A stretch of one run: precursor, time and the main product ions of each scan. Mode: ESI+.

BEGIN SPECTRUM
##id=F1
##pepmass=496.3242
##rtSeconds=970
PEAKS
71.0736 / 0.038
86.0980 / 0.088
104.1073 / 0.768
105.1102 / 0.054
147.1031 / 0.041
184.0753 / 1.000
201.0578 / 0.050
258.1224 / 0.050
367.2212 / 0.039
376.3353 / 0.041
478.3277 / 0.086
479.3412 / 0.046
END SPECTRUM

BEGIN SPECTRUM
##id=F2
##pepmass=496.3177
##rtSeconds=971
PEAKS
86.0970 / 0.158
104.1075 / 1.000
141.1003 / 0.051
184.0757 / 0.903
185.0748 / 0.110
186.0743 / 0.059
313.2769 / 0.043
314.2965 / 0.055
478.3147 / 0.092
479.3215 / 0.059
END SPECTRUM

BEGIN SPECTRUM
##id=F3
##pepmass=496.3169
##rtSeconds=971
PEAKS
69.0654 / 0.039
86.0990 / 0.037
104.1069 / 0.774
184.0733 / 1.000
185.0805 / 0.089
185.1244 / 0.037
313.2789 / 0.060
399.2855 / 0.035
478.3242 / 0.104
END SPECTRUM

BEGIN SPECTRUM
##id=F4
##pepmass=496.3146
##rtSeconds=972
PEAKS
86.0954 / 0.037
104.1071 / 0.616
105.1100 / 0.045
110.0969 / 0.032
184.0741 / 1.000
185.0769 / 0.040
258.1092 / 0.043
313.2912 / 0.047
419.3331 / 0.035
478.3294 / 0.036
END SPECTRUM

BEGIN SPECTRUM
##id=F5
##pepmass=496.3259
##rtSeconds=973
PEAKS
86.0934 / 0.059
86.1145 / 0.051
104.1065 / 0.642
184.0752 / 1.000
185.0865 / 0.072
258.1066 / 0.049
478.3349 / 0.095
END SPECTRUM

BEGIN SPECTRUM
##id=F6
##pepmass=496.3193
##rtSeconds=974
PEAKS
86.0959 / 0.119
104.1071 / 0.994
105.1278 / 0.066
184.0757 / 1.000
185.0798 / 0.080
269.2483 / 0.055
478.3234 / 0.084
478.3916 / 0.074
END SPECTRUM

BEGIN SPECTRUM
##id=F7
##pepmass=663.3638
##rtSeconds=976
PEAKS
109.1001 / 0.090
191.0994 / 0.065
205.0834 / 0.122
215.1515 / 0.048
231.1426 / 0.059
241.1284 / 0.166
245.1183 / 0.063
259.1375 / 0.279
260.1394 / 0.049
269.1920 / 0.058
285.2037 / 0.065
285.2632 / 0.049
295.1747 / 0.071
297.1852 / 1.000
298.1883 / 0.177
299.1870 / 0.080
313.1812 / 0.227
315.2011 / 0.192
316.2031 / 0.049
331.1970 / 0.162
579.3505 / 0.058
607.3510 / 0.064
628.3344 / 0.067
645.3785 / 0.069
645.4507 / 0.053
646.3798 / 0.061
END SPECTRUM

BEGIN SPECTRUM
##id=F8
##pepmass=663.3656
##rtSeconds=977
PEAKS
67.0562 / 0.028
109.1009 / 0.059
161.0967 / 0.039
187.0728 / 0.037
191.0712 / 0.030
203.0875 / 0.032
205.0874 / 0.115
207.0873 / 0.041
210.9652 / 0.028
227.1389 / 0.053
241.1190 / 0.129
242.1204 / 0.038
245.1320 / 0.029
253.1623 / 0.030
255.1733 / 0.033
259.1278 / 0.240
260.1406 / 0.039
269.1946 / 0.059
271.1280 / 0.058
273.1489 / 0.028
285.1884 / 0.073
291.1480 / 0.036
296.1666 / 0.036
297.1839 / 1.000
298.1868 / 0.219
313.1764 / 0.281
314.1885 / 0.052
315.1968 / 0.178
316.2073 / 0.075
331.1909 / 0.201
332.1962 / 0.043
609.3442 / 0.041
612.3320 / 0.029
627.3787 / 0.034
645.3650 / 0.114
646.3851 / 0.043
END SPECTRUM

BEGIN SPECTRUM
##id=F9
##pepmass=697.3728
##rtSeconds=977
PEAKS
158.0984 / 0.052
185.0879 / 0.045
189.0504 / 0.093
189.1006 / 0.056
203.0971 / 0.048
231.1089 / 0.059
241.1154 / 0.046
257.1140 / 0.046
259.1338 / 0.122
269.1920 / 0.048
271.1360 / 0.075
273.1465 / 0.104
285.1978 / 0.074
291.1527 / 0.045
295.1674 / 0.047
297.1908 / 0.191
313.1815 / 1.000
314.1773 / 0.232
315.1980 / 0.064
316.1929 / 0.047
331.1918 / 0.402
332.1955 / 0.052
519.2485 / 0.091
537.2423 / 0.239
538.2623 / 0.083
583.3663 / 0.046
643.3603 / 0.079
645.4644 / 0.046
661.3590 / 0.182
662.3911 / 0.055
679.4622 / 0.059
END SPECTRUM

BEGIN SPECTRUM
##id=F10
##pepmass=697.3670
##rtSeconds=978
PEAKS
189.0563 / 0.069
190.0522 / 0.030
203.0692 / 0.032
205.0838 / 0.075
257.1184 / 0.042
259.1292 / 0.033
260.1350 / 0.040
269.1991 / 0.050
271.1346 / 0.032
285.1845 / 0.058
286.1836 / 0.032
297.1865 / 0.105
298.1802 / 0.035
311.1596 / 0.040
313.1793 / 1.000
314.1849 / 0.161
315.2177 / 0.085
331.1898 / 0.287
332.1899 / 0.090
332.2524 / 0.044
347.2009 / 0.046
519.2336 / 0.132
520.2623 / 0.043
537.2524 / 0.233
537.3339 / 0.066
538.2505 / 0.073
539.2156 / 0.031
555.2737 / 0.038
643.3950 / 0.063
645.5013 / 0.033
646.4072 / 0.036
661.3704 / 0.102
662.3698 / 0.097
679.3582 / 0.032
679.3969 / 0.043
680.3555 / 0.032
END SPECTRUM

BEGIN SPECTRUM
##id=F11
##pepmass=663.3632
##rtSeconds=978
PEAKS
109.1004 / 0.071
187.0699 / 0.043
203.0998 / 0.031
205.0877 / 0.077
215.1449 / 0.022
219.1013 / 0.021
227.1413 / 0.023
229.1528 / 0.023
231.1003 / 0.028
239.1087 / 0.028
241.1214 / 0.070
242.1192 / 0.031
243.1161 / 0.028
255.1834 / 0.027
257.1884 / 0.039
259.1344 / 0.164
260.1373 / 0.042
267.1751 / 0.035
269.1947 / 0.041
271.1276 / 0.042
285.1911 / 0.051
295.1816 / 0.032
297.1843 / 1.000
298.1860 / 0.227
313.1758 / 0.216
314.1868 / 0.051
315.1957 / 0.183
316.2039 / 0.028
317.2022 / 0.035
331.1873 / 0.106
332.1929 / 0.028
609.4130 / 0.034
627.3581 / 0.023
628.4080 / 0.036
645.3818 / 0.061
646.3735 / 0.060
END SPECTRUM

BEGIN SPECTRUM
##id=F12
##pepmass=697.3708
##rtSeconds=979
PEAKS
189.0567 / 0.086
191.0585 / 0.037
205.0830 / 0.097
207.0699 / 0.041
257.1262 / 0.078
269.1884 / 0.083
270.1840 / 0.040
271.1984 / 0.047
273.1487 / 0.091
285.1862 / 0.066
286.1954 / 0.063
297.1862 / 0.124
298.1877 / 0.037
311.1578 / 0.043
313.1799 / 1.000
314.1857 / 0.169
315.1820 / 0.078
315.2231 / 0.082
316.2043 / 0.060
329.1765 / 0.079
331.1892 / 0.330
332.1948 / 0.069
347.1877 / 0.076
349.2027 / 0.055
417.2955 / 0.038
519.2288 / 0.045
520.2361 / 0.042
537.2510 / 0.140
538.2533 / 0.061
599.6589 / 0.050
643.3487 / 0.041
661.3713 / 0.180
662.3832 / 0.078
663.4434 / 0.038
679.3297 / 0.044
679.3820 / 0.038
END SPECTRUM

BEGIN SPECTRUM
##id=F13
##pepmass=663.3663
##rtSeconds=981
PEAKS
109.1027 / 0.168
203.1045 / 0.076
205.0884 / 0.117
206.0883 / 0.037
215.0950 / 0.038
217.0806 / 0.042
227.1441 / 0.049
241.1238 / 0.216
243.1348 / 0.039
253.1441 / 0.050
257.1922 / 0.035
259.1367 / 0.243
260.1353 / 0.037
269.1915 / 0.092
271.1313 / 0.106
271.1870 / 0.035
273.1368 / 0.066
285.1822 / 0.055
297.1836 / 1.000
298.1833 / 0.171
299.1834 / 0.070
301.1669 / 0.036
311.1671 / 0.035
313.1783 / 0.396
314.1912 / 0.110
314.2408 / 0.043
315.1905 / 0.277
316.2059 / 0.085
331.1883 / 0.192
332.2103 / 0.069
333.2022 / 0.048
569.3066 / 0.036
644.6608 / 0.037
645.3860 / 0.080
646.3563 / 0.076
647.3846 / 0.058
END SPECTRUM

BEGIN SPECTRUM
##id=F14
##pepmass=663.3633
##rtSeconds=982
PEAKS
109.1008 / 0.161
191.0731 / 0.054
203.0686 / 0.051
203.1099 / 0.060
205.0858 / 0.186
217.0950 / 0.040
219.0903 / 0.044
241.1198 / 0.134
242.1335 / 0.043
245.1119 / 0.059
255.1285 / 0.046
255.1704 / 0.053
259.1330 / 0.496
260.1389 / 0.112
267.1641 / 0.052
269.1941 / 0.110
271.1395 / 0.065
273.1457 / 0.136
274.1436 / 0.076
285.1837 / 0.123
291.1527 / 0.063
295.1619 / 0.045
297.1844 / 1.000
298.1892 / 0.184
299.1868 / 0.059
313.1791 / 0.645
314.1870 / 0.200
315.1984 / 0.291
316.2043 / 0.084
331.1906 / 0.337
331.2539 / 0.049
332.1911 / 0.053
609.3339 / 0.040
628.3682 / 0.038
645.3709 / 0.167
646.3757 / 0.077
END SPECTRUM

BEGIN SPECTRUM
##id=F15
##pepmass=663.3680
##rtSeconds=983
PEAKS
109.1011 / 0.119
187.0782 / 0.047
189.0877 / 0.033
191.0715 / 0.048
203.0712 / 0.034
203.1062 / 0.065
205.0862 / 0.204
213.1328 / 0.035
239.1077 / 0.039
241.1228 / 0.194
242.1295 / 0.034
245.1157 / 0.055
257.1161 / 0.040
259.1324 / 0.612
260.1346 / 0.086
269.1901 / 0.137
271.1297 / 0.060
273.1470 / 0.141
285.1852 / 0.171
291.1632 / 0.039
295.1789 / 0.049
297.1851 / 1.000
298.1918 / 0.174
313.1794 / 0.672
314.1823 / 0.195
315.1948 / 0.258
316.1991 / 0.075
331.1904 / 0.417
332.1952 / 0.112
333.2060 / 0.051
349.2068 / 0.070
609.3730 / 0.042
627.3564 / 0.064
628.3729 / 0.036
645.3761 / 0.111
646.3829 / 0.049
END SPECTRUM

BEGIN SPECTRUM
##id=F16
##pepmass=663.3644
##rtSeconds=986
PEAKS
109.0984 / 0.065
187.1070 / 0.064
189.0927 / 0.052
191.0699 / 0.071
205.0836 / 0.254
213.1254 / 0.059
215.1443 / 0.054
219.0972 / 0.064
227.1391 / 0.058
229.1577 / 0.061
241.1191 / 0.204
242.1335 / 0.052
257.1164 / 0.110
259.1334 / 0.738
260.1364 / 0.116
269.1895 / 0.177
271.1346 / 0.100
273.1479 / 0.269
273.2154 / 0.053
285.1828 / 0.196
286.1860 / 0.066
291.1578 / 0.058
295.1654 / 0.093
297.1843 / 1.000
298.1906 / 0.208
299.2011 / 0.052
313.1786 / 0.971
314.1850 / 0.240
315.1931 / 0.395
316.2082 / 0.075
331.1905 / 0.387
332.1981 / 0.087
349.1977 / 0.072
627.3676 / 0.060
645.3749 / 0.164
646.3788 / 0.083
END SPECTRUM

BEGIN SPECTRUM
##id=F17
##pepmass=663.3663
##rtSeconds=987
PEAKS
109.1014 / 0.051
187.0714 / 0.049
191.0703 / 0.139
203.0988 / 0.051
205.0873 / 0.298
206.0926 / 0.045
241.1217 / 0.176
245.1324 / 0.063
255.1692 / 0.064
257.1183 / 0.069
257.1893 / 0.055
259.1303 / 0.703
260.1353 / 0.117
269.1873 / 0.154
271.1380 / 0.091
273.1515 / 0.257
274.1518 / 0.050
285.1887 / 0.212
286.1837 / 0.053
291.1597 / 0.063
297.1848 / 1.000
298.1845 / 0.120
301.1761 / 0.051
313.1789 / 0.998
314.1804 / 0.281
315.1968 / 0.271
316.1959 / 0.121
331.1914 / 0.498
332.1920 / 0.092
349.1937 / 0.065
535.2732 / 0.063
609.3636 / 0.047
627.3713 / 0.080
645.3873 / 0.152
645.4797 / 0.062
646.3770 / 0.122
END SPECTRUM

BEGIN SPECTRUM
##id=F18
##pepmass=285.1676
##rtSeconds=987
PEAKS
69.0345 / 0.202
105.0739 / 0.205
159.0813 / 0.246
160.0902 / 0.263
161.1088 / 0.242
167.0919 / 0.199
171.0974 / 0.269
183.1534 / 0.185
185.0928 / 0.249
201.1245 / 0.293
207.1611 / 0.168
211.1110 / 0.694
213.1358 / 0.239
215.1515 / 0.165
225.1284 / 0.327
227.1427 / 0.327
228.1468 / 0.303
229.1248 / 0.438
229.1558 / 0.505
230.1172 / 0.219
241.1542 / 0.212
242.1612 / 0.219
243.1391 / 0.253
257.1474 / 0.195
267.1700 / 1.000
268.1883 / 0.343
283.2049 / 0.586
END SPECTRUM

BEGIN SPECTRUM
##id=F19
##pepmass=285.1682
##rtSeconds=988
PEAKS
107.0821 / 0.162
159.0799 / 0.281
173.0949 / 0.337
185.0938 / 0.408
187.1138 / 0.191
197.1325 / 0.156
198.0994 / 0.162
198.1280 / 0.167
199.1136 / 0.199
211.1082 / 1.000
215.1048 / 0.156
215.1380 / 0.263
216.1393 / 0.172
225.1288 / 0.347
226.1355 / 0.133
227.1417 / 0.334
228.1422 / 0.202
229.1250 / 0.416
239.1806 / 0.170
243.1444 / 0.141
257.1741 / 0.186
267.1761 / 0.557
283.2061 / 0.445
END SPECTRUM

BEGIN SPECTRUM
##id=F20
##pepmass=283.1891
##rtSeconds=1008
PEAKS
79.0584 / 0.135
171.0764 / 0.357
185.0956 / 0.318
199.1084 / 0.402
213.1299 / 0.251
225.1323 / 0.204
227.1424 / 0.431
228.1434 / 0.188
240.1516 / 0.296
241.1548 / 1.000
255.1588 / 0.164
END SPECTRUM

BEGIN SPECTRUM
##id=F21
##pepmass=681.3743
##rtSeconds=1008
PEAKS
191.0689 / 0.278
192.0699 / 0.069
203.0742 / 0.067
205.0885 / 0.556
206.0852 / 0.091
215.1384 / 0.121
219.0966 / 0.186
231.0986 / 0.072
245.1233 / 0.086
257.1058 / 0.071
257.1967 / 0.078
259.1347 / 0.705
260.1320 / 0.143
269.1914 / 0.091
271.1295 / 0.122
272.1292 / 0.069
273.1488 / 0.449
274.1466 / 0.065
285.1828 / 0.103
291.1590 / 0.450
297.1819 / 0.079
298.1833 / 0.061
313.1790 / 0.790
314.1764 / 0.139
315.1953 / 0.686
316.2008 / 0.153
331.1891 / 1.000
332.1918 / 0.270
333.2041 / 0.100
349.2036 / 0.335
350.2082 / 0.095
368.2225 / 0.078
609.3479 / 0.166
627.3638 / 0.169
628.3648 / 0.093
645.3749 / 0.096
END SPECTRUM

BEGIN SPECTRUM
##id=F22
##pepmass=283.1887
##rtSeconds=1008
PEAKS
69.0703 / 0.108
81.0695 / 0.106
83.0423 / 0.108
171.0822 / 0.243
172.0854 / 0.106
185.0925 / 0.732
186.0983 / 0.124
197.0975 / 0.120
199.1117 / 0.389
213.1270 / 0.112
225.1299 / 0.277
227.1441 / 0.929
228.1438 / 0.205
239.1398 / 0.130
240.1496 / 0.381
241.1595 / 1.000
242.1582 / 0.132
END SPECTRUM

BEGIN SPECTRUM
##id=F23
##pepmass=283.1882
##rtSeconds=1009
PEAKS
69.0721 / 0.140
95.0869 / 0.140
171.0813 / 0.341
185.0960 / 0.738
186.0992 / 0.109
187.8147 / 0.114
198.1071 / 0.228
199.1112 / 0.238
199.1483 / 0.114
213.1281 / 0.262
216.1610 / 0.105
225.1212 / 0.270
227.1455 / 0.837
228.1475 / 0.107
230.1510 / 0.129
239.1380 / 0.152
240.1470 / 1.000
241.1606 / 0.882
242.1685 / 0.228
254.1749 / 0.135
END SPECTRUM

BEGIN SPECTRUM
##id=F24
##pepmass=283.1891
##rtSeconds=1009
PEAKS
69.0701 / 0.183
95.0834 / 0.066
157.1070 / 0.064
171.0851 / 0.210
173.0891 / 0.127
175.1072 / 0.090
179.1994 / 0.077
185.0961 / 0.467
186.0931 / 0.101
187.1173 / 0.074
199.1187 / 0.129
213.1246 / 0.202
225.1257 / 0.203
226.1388 / 0.079
227.1440 / 1.000
228.1441 / 0.213
239.1467 / 0.082
240.1470 / 0.345
241.1583 / 0.588
241.2427 / 0.082
242.1568 / 0.118
242.1873 / 0.188
268.1712 / 0.097
END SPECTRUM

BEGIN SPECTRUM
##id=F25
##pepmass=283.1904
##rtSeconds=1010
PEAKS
69.0679 / 0.086
95.0831 / 0.070
143.0911 / 0.079
171.0811 / 0.224
172.0871 / 0.096
185.0955 / 0.639
186.0840 / 0.077
199.1102 / 0.149
213.1242 / 0.311
214.1226 / 0.106
215.1439 / 0.084
225.1279 / 0.237
227.1423 / 1.000
227.2153 / 0.091
227.2552 / 0.094
228.1451 / 0.139
240.1570 / 0.470
241.1586 / 0.989
242.1629 / 0.176
268.1743 / 0.083
281.1912 / 0.076
END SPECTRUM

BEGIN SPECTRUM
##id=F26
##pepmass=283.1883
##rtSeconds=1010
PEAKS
159.0778 / 0.100
171.0789 / 0.344
172.0890 / 0.180
185.0947 / 0.683
186.0981 / 0.133
189.0827 / 0.079
198.1029 / 0.167
199.1149 / 0.289
201.0999 / 0.080
213.1262 / 0.294
214.1301 / 0.119
225.1263 / 0.265
227.1429 / 1.000
228.1458 / 0.319
229.1524 / 0.079
239.1407 / 0.273
240.1499 / 0.580
241.1608 / 0.938
242.1191 / 0.080
242.1594 / 0.268
247.2781 / 0.103
254.1707 / 0.090
END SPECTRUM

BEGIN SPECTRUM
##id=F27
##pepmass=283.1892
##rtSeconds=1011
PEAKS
69.0700 / 0.166
96.9914 / 0.111
129.0695 / 0.105
155.0827 / 0.086
159.0816 / 0.105
171.0861 / 0.323
173.0956 / 0.089
185.0942 / 0.780
189.1013 / 0.109
197.0940 / 0.092
198.0978 / 0.109
199.1132 / 0.165
201.0884 / 0.090
201.1297 / 0.111
213.1336 / 0.192
214.1298 / 0.122
217.1405 / 0.143
225.1282 / 0.216
227.1423 / 0.991
228.1446 / 0.325
239.1366 / 0.135
240.1489 / 0.509
241.1615 / 1.000
242.1566 / 0.138
242.2222 / 0.089
254.1724 / 0.086
268.1884 / 0.079
268.2418 / 0.111
281.1818 / 0.081
END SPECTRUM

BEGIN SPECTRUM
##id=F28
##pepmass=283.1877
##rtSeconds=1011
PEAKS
158.0714 / 0.108
171.0794 / 0.155
173.0947 / 0.161
177.0901 / 0.166
183.0477 / 0.088
185.0950 / 0.628
189.1368 / 0.103
199.1234 / 0.273
203.1096 / 0.276
204.1288 / 0.088
213.1320 / 0.099
214.1262 / 0.090
217.1204 / 0.096
225.1277 / 0.164
226.1632 / 0.092
227.1430 / 0.675
228.1456 / 0.182
240.1520 / 0.379
241.1573 / 1.000
242.1626 / 0.162
254.1999 / 0.134
END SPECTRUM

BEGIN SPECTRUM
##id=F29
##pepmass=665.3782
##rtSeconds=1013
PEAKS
109.1048 / 0.055
159.0997 / 0.061
203.0622 / 0.068
205.0831 / 0.062
215.1463 / 0.076
255.1655 / 0.061
259.1335 / 1.000
260.1358 / 0.145
260.1818 / 0.067
269.1921 / 0.061
297.1908 / 0.420
299.1877 / 0.074
313.1771 / 0.082
315.1945 / 0.671
316.2003 / 0.155
317.2286 / 0.062
331.1819 / 0.060
333.1991 / 0.242
333.2661 / 0.071
334.2061 / 0.092
437.1577 / 0.104
461.2127 / 0.064
553.3098 / 0.057
611.3677 / 0.062
629.3712 / 0.421
630.3670 / 0.155
647.3632 / 0.106
647.4140 / 0.100
648.3987 / 0.084
END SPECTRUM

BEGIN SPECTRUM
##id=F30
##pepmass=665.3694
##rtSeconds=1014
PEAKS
187.0703 / 0.071
191.0725 / 0.108
205.0891 / 0.065
241.1197 / 0.092
253.1637 / 0.059
259.1306 / 0.785
260.1416 / 0.103
261.1381 / 0.053
287.0224 / 0.052
297.1858 / 0.519
298.1836 / 0.116
299.2013 / 0.064
304.0592 / 0.059
310.1911 / 0.062
315.1941 / 1.000
316.2010 / 0.202
331.4059 / 0.080
333.2083 / 0.268
413.1446 / 0.063
494.1888 / 0.058
565.2891 / 0.054
592.3445 / 0.052
593.3519 / 0.052
611.3786 / 0.078
611.4672 / 0.062
627.3464 / 0.056
627.4323 / 0.066
629.3883 / 0.314
630.3809 / 0.125
647.3974 / 0.199
647.5095 / 0.077
648.3911 / 0.119
END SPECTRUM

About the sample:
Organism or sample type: Eremophila rugosa
Mass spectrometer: micrOTOF-Q II
Setting: eremean
Material: leaf extract
Phylogenetic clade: h14
Data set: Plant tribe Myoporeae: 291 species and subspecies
